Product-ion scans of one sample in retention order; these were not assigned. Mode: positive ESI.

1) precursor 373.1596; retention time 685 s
- trace (below 4%): 117.0262, 260.0629, 328.1529
- minor (4-15%): 103.0489, 105.0645, 131.0659, 159.0604, 355.1562, 371.2207
- major (15-50%): 158.0586
- dominant (above 50% of base peak): 130.0647

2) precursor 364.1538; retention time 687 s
- minor (4-15%): 116.0531, 122.0572, 134.0639, 285.0482, 294.1295, 301.1597, 302.1650, 307.7477, 328.1484, 346.2299
- major (15-50%): 110.0548, 115.0469, 129.0579, 136.0548, 155.0842, 180.1207, 253.0934, 280.1623, 284.1782, 306.0641, 309.1868, 331.1326, 345.1642, 346.1335, 347.1911, 362.2014
- dominant (above 50% of base peak): 300.1571, 330.2359

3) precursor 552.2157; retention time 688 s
- major (15-50%): 91.0542, 112.0690, 115.0514, 119.0506, 137.0547, 184.0773, 259.0768, 266.1346, 272.1109, 274.0983, 275.1078, 276.0784, 310.1016, 338.1214, 339.1117, 367.1221, 372.7252, 383.1881, 386.1321, 399.1551, 486.2473, 532.1972, 533.2228, 534.2134, 549.2733
- dominant (above 50% of base peak): 385.1214, 398.1546, 550.2428

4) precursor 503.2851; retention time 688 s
- trace (below 4%): 97.0257, 121.0697, 343.1611, 352.1268, 404.2339, 455.1710, 465.3552, 485.2245, 487.1849
- minor (4-15%): 91.0500, 100.0320, 105.0676, 123.0790, 136.0739, 283.1258, 330.2058, 350.1351, 351.2304, 399.3410, 406.1314, 501.2070
- major (15-50%): 304.1708
- dominant (above 50% of base peak): 303.1648

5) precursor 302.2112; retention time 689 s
- minor (4-15%): 86.0539, 91.0479, 93.0700, 97.0586, 98.0523, 115.0536, 116.0513, 119.0553, 121.0360, 129.0663, 164.0654, 182.1576, 226.1006, 233.1712, 247.0813, 256.1071, 258.1107, 259.1454, 261.1523, 271.1592, 277.1854, 283.1447, 284.1941, 300.1717
- major (15-50%): 103.0498, 122.0572, 285.1267
- dominant (above 50% of base peak): 302.2076

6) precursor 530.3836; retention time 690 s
- minor (4-15%): 97.0669, 98.0904, 130.0358, 136.0786, 145.0218, 161.1967, 262.1158, 266.1234, 275.1193, 283.1300, 284.1524, 286.1278, 287.1010, 300.1288, 303.1108, 307.1174, 312.1198, 398.3334, 399.1790, 405.0827, 423.2362, 481.2791, 500.2162, 511.1802, 512.1638, 515.2399
- major (15-50%): 528.2347
- dominant (above 50% of base peak): 530.3815

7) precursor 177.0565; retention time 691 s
- minor (4-15%): 52.0714, 96.0008, 117.8717, 146.0734
- major (15-50%): 89.0329, 109.0107, 115.0553, 117.0477, 118.0591, 121.0354, 137.0523
- dominant (above 50% of base peak): 103.0426, 104.0465, 105.0791

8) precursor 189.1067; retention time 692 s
- major (15-50%): 89.0327, 92.0531, 93.0488, 102.0611, 103.0511, 105.0371, 123.0499, 128.0531, 133.0800, 145.0890, 174.0475
- dominant (above 50% of base peak): 104.0469, 117.0535, 120.0830

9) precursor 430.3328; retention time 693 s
- trace (below 4%): 102.0793, 283.1063
- minor (4-15%): 98.0919, 301.1379, 412.3163
- major (15-50%): 300.1308
- dominant (above 50% of base peak): 428.2559, 430.3293

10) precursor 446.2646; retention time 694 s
- trace (below 4%): 255.1209, 277.9932, 314.1485, 324.1624
- minor (4-15%): 123.0730, 130.0656, 285.1320, 289.1159, 298.1055, 300.1455, 301.1526, 302.1723, 316.1538, 317.1547, 327.1575, 329.1388, 359.1996, 371.1853, 416.2179, 427.1796, 430.2881, 444.1884, 444.2906
- major (15-50%): 328.1544, 428.2545, 429.2279
- dominant (above 50% of base peak): 415.2153, 446.2643

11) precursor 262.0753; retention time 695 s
- minor (4-15%): 95.0594, 96.0366, 102.0419, 104.0427, 107.0683, 108.0624, 113.0371, 115.0491, 116.1076, 118.0620, 128.0544, 134.1074, 142.0757, 146.0394, 149.9987, 177.0195, 186.0783, 221.0647, 234.0764
- major (15-50%): 91.0494, 105.0591, 106.0398, 117.0644, 120.0821, 129.0651, 260.1510
- dominant (above 50% of base peak): 103.0486, 262.0748

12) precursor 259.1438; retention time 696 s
- minor (4-15%): 91.0472, 99.0856, 105.0683, 107.0566, 114.0916, 116.0621, 117.0654, 118.0784, 119.0882, 121.0691, 122.0885, 128.0589, 129.0743, 130.0595, 134.0683, 135.0871, 140.0440, 142.0756, 152.0770, 155.0912, 165.0777, 243.0719, 257.1560
- major (15-50%): 103.0519, 120.0789, 141.0707
- dominant (above 50% of base peak): 115.0513, 259.1411

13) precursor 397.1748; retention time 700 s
- trace (below 4%): 130.0703, 146.0163, 175.0740, 271.1453, 276.1852, 280.1911, 284.1204, 289.1289, 303.0515, 341.1192, 346.1384, 352.1431, 354.1569, 379.1127, 393.7870
- minor (4-15%): 91.0486, 98.0921, 99.0423, 118.0517, 132.0617, 148.0967, 286.0949, 297.1437, 333.0750, 378.1845, 380.1475, 395.2104
- dominant (above 50% of base peak): 147.0931

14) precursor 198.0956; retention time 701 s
- minor (4-15%): 91.0023, 116.0600, 124.1530, 130.0556, 131.9450
- major (15-50%): 94.0575, 102.0430, 103.0477, 104.0499, 107.1006, 107.9870, 110.9390, 117.0471, 129.0379, 131.0423, 135.1154, 154.0809, 155.0595, 157.0992, 166.0892, 182.9693, 183.0640
- dominant (above 50% of base peak): 115.0523, 198.0925

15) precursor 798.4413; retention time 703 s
- trace (below 4%): 147.0870, 292.1650, 313.1689, 357.2016
- minor (4-15%): 121.0579, 263.1375, 264.1478, 281.1556, 291.1644, 309.1768, 319.1486, 338.1805, 356.1868, 393.2140, 408.2368, 409.2437, 411.3022, 412.3166
- major (15-50%): 337.1756, 355.1890, 374.1995, 392.2114, 410.2947
- dominant (above 50% of base peak): 373.1981, 391.2104

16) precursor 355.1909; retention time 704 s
- minor (4-15%): 103.0485, 111.0606, 117.0651, 122.0673, 123.0722, 129.0701, 136.0587, 258.1003, 276.2666, 283.1185, 291.1470, 292.0936, 307.1396, 310.2155, 335.0889, 337.0683, 337.1824, 339.0551, 339.1378, 349.1843
- major (15-50%): 105.0636, 110.0541, 263.1371, 287.1427, 295.1289, 298.1306, 353.1711
- dominant (above 50% of base peak): 286.1394

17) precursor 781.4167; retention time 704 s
- trace (below 4%): 374.1862
- minor (4-15%): 263.1499, 355.1900, 391.2111, 392.2869, 412.3113
- major (15-50%): 373.2028, 395.3163
- dominant (above 50% of base peak): 394.3061

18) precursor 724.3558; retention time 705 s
- trace (below 4%): 123.0777, 303.1006, 336.1450, 379.1435, 391.1757, 392.2629, 395.1324
- minor (4-15%): 355.1729, 373.1883, 410.3078, 411.3054, 412.3261
- major (15-50%): 130.0651, 335.1525, 395.3063
- dominant (above 50% of base peak): 334.1541, 394.3113

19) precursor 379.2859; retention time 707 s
- minor (4-15%): 91.0454, 95.0435, 120.0810, 285.1146, 289.0734, 291.1074, 300.0078, 303.1122, 319.0703, 319.1506, 334.1721
- major (15-50%): 97.0049, 109.0710, 113.0398, 128.0592, 262.1019, 273.0589, 282.1402, 292.1088, 294.1391, 310.1715, 334.0912, 360.1533, 363.1658, 363.2986, 364.2977
- dominant (above 50% of base peak): 309.1147, 377.2070

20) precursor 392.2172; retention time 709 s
- trace (below 4%): 124.1088, 159.0829, 164.1417, 173.0952, 322.2180
- minor (4-15%): 109.0973, 121.0627, 125.1167, 126.1249, 136.1097, 138.1247, 147.0822, 151.1332, 152.1413, 171.0800, 178.1573, 204.1770, 208.2088, 350.2676, 351.2899, 364.2617, 366.3140, 380.2878
- major (15-50%): 150.1261, 206.1929, 378.2773
- dominant (above 50% of base peak): 98.0929, 379.2864

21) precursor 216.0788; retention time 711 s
- minor (4-15%): 94.0561, 115.9618
- major (15-50%): 91.0543, 98.0884, 102.0297, 105.0689, 108.0749, 109.0682, 116.0567, 118.0497, 130.0451, 131.0966, 134.0524, 145.0602, 146.0652, 173.0573
- dominant (above 50% of base peak): 117.0513

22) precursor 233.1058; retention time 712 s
- trace (below 4%): 93.0510, 102.0434, 123.0767, 129.0476, 135.0872, 144.0643, 147.0573
- minor (4-15%): 89.0391, 92.0478, 103.0362, 104.0483, 105.0460, 130.0397, 134.0593, 146.0883, 216.0655
- major (15-50%): 117.0571, 119.0652, 145.0731
- dominant (above 50% of base peak): 91.0511, 116.0479, 118.0622

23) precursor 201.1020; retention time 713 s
- minor (4-15%): 103.9451, 105.0485
- major (15-50%): 89.0315, 92.0596, 102.0440, 104.0536, 109.0448, 115.0602, 119.0455, 121.0420, 130.0685, 133.0581, 134.0605, 136.1024, 143.0490, 145.0526
- dominant (above 50% of base peak): 91.0516, 103.0504, 107.0519, 111.0444, 117.0498, 118.0448, 120.0498

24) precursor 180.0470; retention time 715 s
- minor (4-15%): 93.0522, 94.0332, 96.0368, 103.0448, 110.0400, 117.0695
- major (15-50%): 106.0716
- dominant (above 50% of base peak): 105.0674

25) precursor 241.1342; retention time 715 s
- minor (4-15%): 93.0455, 95.0500, 102.0346, 103.0422, 105.9657, 128.1350, 140.0541
- major (15-50%): 94.0662, 104.0492, 107.0442, 108.0603, 116.0592, 117.0888, 118.0641, 123.0950, 127.0487, 128.0634, 134.0748, 147.0966, 153.0708, 165.0661, 167.0424, 174.0319
- dominant (above 50% of base peak): 121.0716, 122.0719

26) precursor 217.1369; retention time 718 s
- trace (below 4%): 142.0654
- minor (4-15%): 91.0494, 103.0496, 118.0658, 127.0510, 128.0535, 145.0813, 155.0611
- major (15-50%): 116.0574, 143.0732
- dominant (above 50% of base peak): 115.0526, 117.0602, 144.0804

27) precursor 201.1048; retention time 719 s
- minor (4-15%): 90.9627, 102.9372
- major (15-50%): 93.0448, 116.0957, 118.0615, 119.0596, 125.1149, 128.0737, 132.0479, 140.0604
- dominant (above 50% of base peak): 102.0388, 103.0677, 107.0821, 115.0572, 161.1005, 199.0917

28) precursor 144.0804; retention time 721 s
- major (15-50%): 116.0520, 126.9918, 144.0806
- dominant (above 50% of base peak): 117.0788

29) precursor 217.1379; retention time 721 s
- trace (below 4%): 128.0520, 129.0536
- minor (4-15%): 91.0494, 103.0502, 118.0631, 127.0498, 142.0650, 145.0813, 155.0613
- major (15-50%): 116.0578, 143.0718
- dominant (above 50% of base peak): 115.0536, 117.0626, 144.0800

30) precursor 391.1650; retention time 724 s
- trace (below 4%): 107.0778, 136.1081, 328.1744, 348.2441, 362.2437, 364.2747, 366.3109
- minor (4-15%): 115.0520, 121.0628, 122.0920, 140.1069, 150.1268, 313.1507, 349.2725, 350.2691, 351.2908, 376.2646
- major (15-50%): 98.0930, 327.1679, 377.2702, 378.2763, 391.1662
- dominant (above 50% of base peak): 379.2859

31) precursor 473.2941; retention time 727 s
- minor (4-15%): 96.0530, 126.0720, 143.0722, 267.0932, 270.0915, 271.1359, 274.1432, 278.1121, 298.0617, 305.1722, 307.1662, 308.1439, 325.0797, 328.1188, 341.1998, 348.1457, 428.2913, 437.2617, 442.1442, 455.1683, 456.2322, 457.1776, 471.0800
- major (15-50%): 121.0606, 144.0671, 326.1572, 471.2253
- dominant (above 50% of base peak): 473.2926

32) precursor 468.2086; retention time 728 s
- trace (below 4%): 130.0619, 257.1072, 260.1455, 282.0456, 287.1275, 309.2808, 339.1069, 375.1192, 391.1369, 428.3031, 452.1565, 453.2824
- minor (4-15%): 146.0796, 147.0895, 259.1412, 283.1071, 296.1388, 326.1234, 391.2407, 392.1646, 435.2471, 449.1938, 450.1880, 466.1842, 466.2789
- major (15-50%): 379.1521
- dominant (above 50% of base peak): 378.1522, 468.2107

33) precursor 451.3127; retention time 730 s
- trace (below 4%): 283.0891, 380.0956, 449.2346
- minor (4-15%): 128.1001, 390.1524, 449.1092
- major (15-50%): 434.3092
- dominant (above 50% of base peak): 433.3040

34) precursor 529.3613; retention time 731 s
- trace (below 4%): 109.0633, 128.1037, 136.0585, 250.0995, 258.1525, 275.1727, 276.1560, 285.0817, 288.1704, 295.1100, 301.1392, 309.1815, 328.1735, 367.2349, 394.3114, 395.1506, 439.1748, 470.3529, 479.1502, 498.3274, 509.2030, 512.3570, 513.3278, 514.3252
- minor (4-15%): 284.0654, 511.3507, 527.2354
- dominant (above 50% of base peak): 529.3625

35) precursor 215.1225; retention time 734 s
- trace (below 4%): 106.1021, 111.0121
- minor (4-15%): 93.0510, 100.0725, 109.0687, 111.0639, 118.0404, 129.0661, 134.0506, 137.0688, 140.0733, 141.0566, 145.0696, 146.0564, 155.0566, 156.0727, 168.0695, 198.0747, 199.0851
- major (15-50%): 91.0483, 103.0482, 105.0680, 107.0511, 117.0512, 131.0429, 144.0824
- dominant (above 50% of base peak): 115.0517, 121.0744

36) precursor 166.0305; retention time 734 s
- trace (below 4%): 98.8883, 129.1659
- minor (4-15%): 94.8785, 110.0291, 112.0349, 153.0116, 164.0562
- major (15-50%): 94.0590, 94.9882, 95.0507, 96.0378, 97.0040, 103.0505, 104.0391, 106.0646, 111.0379, 122.0095, 122.0640, 123.9966, 126.0584, 150.0502, 151.0056
- dominant (above 50% of base peak): 95.9964, 105.0687

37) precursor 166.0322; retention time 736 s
- minor (4-15%): 97.0620, 102.1271, 103.0775, 105.9546, 106.0737, 112.0481, 120.0433, 121.0660, 123.0162, 137.1012
- major (15-50%): 94.9872, 97.0065, 104.0525, 122.0554, 126.0490, 150.0571, 151.0079
- dominant (above 50% of base peak): 96.0018, 105.0658

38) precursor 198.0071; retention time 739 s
- major (15-50%): 94.9907, 96.9580, 96.9977, 99.0852, 100.0835, 102.0383, 102.9698, 105.0670, 110.0346, 111.0072, 112.0267, 115.0516, 123.0200, 126.9799, 130.0625, 136.0664, 139.0458, 142.9794, 171.1017, 183.0177, 184.9506, 198.0069
- dominant (above 50% of base peak): 95.9964, 122.0054, 126.0399, 128.0587, 153.9732, 154.9817

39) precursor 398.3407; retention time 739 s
- trace (below 4%): 99.1002, 105.0628, 107.1001, 145.1035, 270.9784, 283.1426, 339.2859, 380.2833, 381.2934, 382.1873, 382.3051, 383.1887, 395.3167, 396.1729
- minor (4-15%): 98.0910
- major (15-50%): 396.3110
- dominant (above 50% of base peak): 398.3409

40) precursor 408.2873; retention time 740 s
- trace (below 4%): 98.0946, 104.0591, 108.0787, 123.0908, 132.0733, 146.0660, 277.1234, 281.0842, 285.1124, 294.0808, 304.1432, 309.1645, 315.0770, 332.1242, 362.1791, 364.2694, 365.2719, 367.1142, 378.1519, 380.2977, 389.1087, 392.1335, 392.2475, 395.2668, 406.2145
- minor (4-15%): 121.0641, 393.2646
- dominant (above 50% of base peak): 408.2875

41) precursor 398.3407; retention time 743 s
- trace (below 4%): 99.0935, 108.0805, 334.1084, 381.2884, 382.3153, 383.3235, 395.3174, 396.0382, 396.1537
- minor (4-15%): 98.0905, 396.3148
- dominant (above 50% of base peak): 398.3407

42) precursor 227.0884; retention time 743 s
- minor (4-15%): 100.9444, 104.1040, 122.0740, 126.0425, 141.9854, 145.0549, 157.0910, 166.0686, 169.9821
- major (15-50%): 101.0321, 102.0455, 103.0516, 114.9654, 127.0530, 130.0627, 131.0747, 141.0494, 146.0571, 153.0481, 154.0674, 164.0494, 179.0582, 209.0792
- dominant (above 50% of base peak): 117.0557, 128.0517, 129.0490, 140.0525, 155.0613

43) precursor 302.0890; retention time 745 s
- minor (4-15%): 86.0938, 95.0766, 103.0507, 105.0515, 106.0598, 107.0445, 109.0918, 115.0474, 116.0611, 121.0574, 133.0576, 136.9961, 149.0175, 152.0199, 158.0611, 179.0152, 180.9806, 228.0451, 243.0476, 282.1169, 283.1361, 284.1316, 285.0671, 286.1197
- major (15-50%): 123.0239, 130.0618, 300.1197
- dominant (above 50% of base peak): 151.0226

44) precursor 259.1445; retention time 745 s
- trace (below 4%): 87.0207, 105.0670, 107.0723, 108.0595, 109.0448, 110.0533, 160.0847, 173.0717, 257.1005
- minor (4-15%): 95.0587, 103.0591, 117.0730, 128.0605, 129.0648, 131.0449, 135.0863, 137.0746, 139.0337, 140.0631, 141.0704, 143.0562, 145.0637
- major (15-50%): 94.0421, 115.0517, 121.0712, 123.0926
- dominant (above 50% of base peak): 122.0784, 259.1429

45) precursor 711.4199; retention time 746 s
- trace (below 4%): 325.2013, 341.2015, 362.1526, 367.1869, 369.1951, 384.2026, 386.0347, 388.2050, 403.2152, 407.2512, 410.2853, 412.3115, 415.1562, 418.2385, 453.2700, 505.2874, 533.2812, 552.2828, 634.3700, 635.4017
- minor (4-15%): 385.2039, 387.1983, 469.2938, 470.2785, 523.3008, 551.2852
- major (15-50%): 452.2642
- dominant (above 50% of base peak): 711.4174

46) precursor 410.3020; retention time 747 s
- trace (below 4%): 91.0511, 121.0645, 150.1251, 380.2545, 382.3058, 392.2776, 396.2805, 408.1496, 408.2863
- minor (4-15%): 98.0932, 394.2740
- major (15-50%): 395.2784
- dominant (above 50% of base peak): 410.3031

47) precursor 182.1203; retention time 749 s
- minor (4-15%): 111.1068
- major (15-50%): 94.0333, 96.0773, 103.0490, 108.0575, 112.0254, 114.9883, 120.0585
- dominant (above 50% of base peak): 104.0641, 109.0078, 121.0713

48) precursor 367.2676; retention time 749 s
- major (15-50%): 91.0378, 96.0762, 108.0422, 109.9999, 121.0700, 123.0558, 126.0442, 173.0805, 258.0933, 262.0740, 267.1651, 274.0700, 274.2099, 298.1805, 301.2269, 302.2799, 305.0779, 317.1535, 324.1609, 330.1332, 337.1508, 347.1506, 348.1225, 349.0907, 350.2100, 353.0807
- dominant (above 50% of base peak): 271.0993, 365.2243

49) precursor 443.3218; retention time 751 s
- trace (below 4%): 96.0389, 105.0637, 130.0609, 260.2371, 269.1107, 310.1275, 322.1355, 364.2717, 397.1359, 402.1466, 410.2559, 426.1572, 440.1406
- minor (4-15%): 98.0920, 146.0610, 300.1245, 308.1132, 309.1137, 384.3153, 396.3619, 398.3431, 424.2755, 429.3165, 441.1946
- major (15-50%): 381.3321, 397.3278
- dominant (above 50% of base peak): 380.3290, 443.3256

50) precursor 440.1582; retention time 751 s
- trace (below 4%): 109.0380, 119.0787, 122.0925, 240.1830, 266.1040, 273.0678, 281.0610, 298.0901, 305.0952, 310.1962, 311.8996, 318.0883, 350.1986, 353.2133, 370.2320, 397.3322, 432.1739, 437.0768, 437.8711
- minor (4-15%): 110.0522, 134.0436, 136.0693, 284.1382, 438.2522
- major (15-50%): 309.1141, 380.3202
- dominant (above 50% of base peak): 308.1191, 440.1576

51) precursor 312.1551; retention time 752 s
- trace (below 4%): 97.0684, 97.9923, 101.0509, 103.0497, 107.0573, 115.0604, 120.0775, 122.0198, 128.0527, 154.0620, 155.0570, 167.0735, 250.1248, 259.1171, 265.0950, 275.1153, 280.1753, 292.1430, 310.0647, 310.1748
- minor (4-15%): 98.0539, 130.0655, 168.0795, 293.0847, 295.1466, 296.1471
- major (15-50%): 294.1474
- dominant (above 50% of base peak): 312.1567

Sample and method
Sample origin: Bacteria (unidentified marine isolate)
MS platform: micrOTOF-Q II
Study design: Marine bacteria isolates were grown in A1 liquid medium and extracted with ethyl acetate for molecular networking. Isolates are annotated with insecticidal and cytotoxic activity and origin.
Sample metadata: material: bacterial culture extract; medium: A1 liquid medium; extract: ethyl acetate; method: C18 reverse phase, ESI positive, micrOTOF-Q II; insecticidal activity class: C
Title: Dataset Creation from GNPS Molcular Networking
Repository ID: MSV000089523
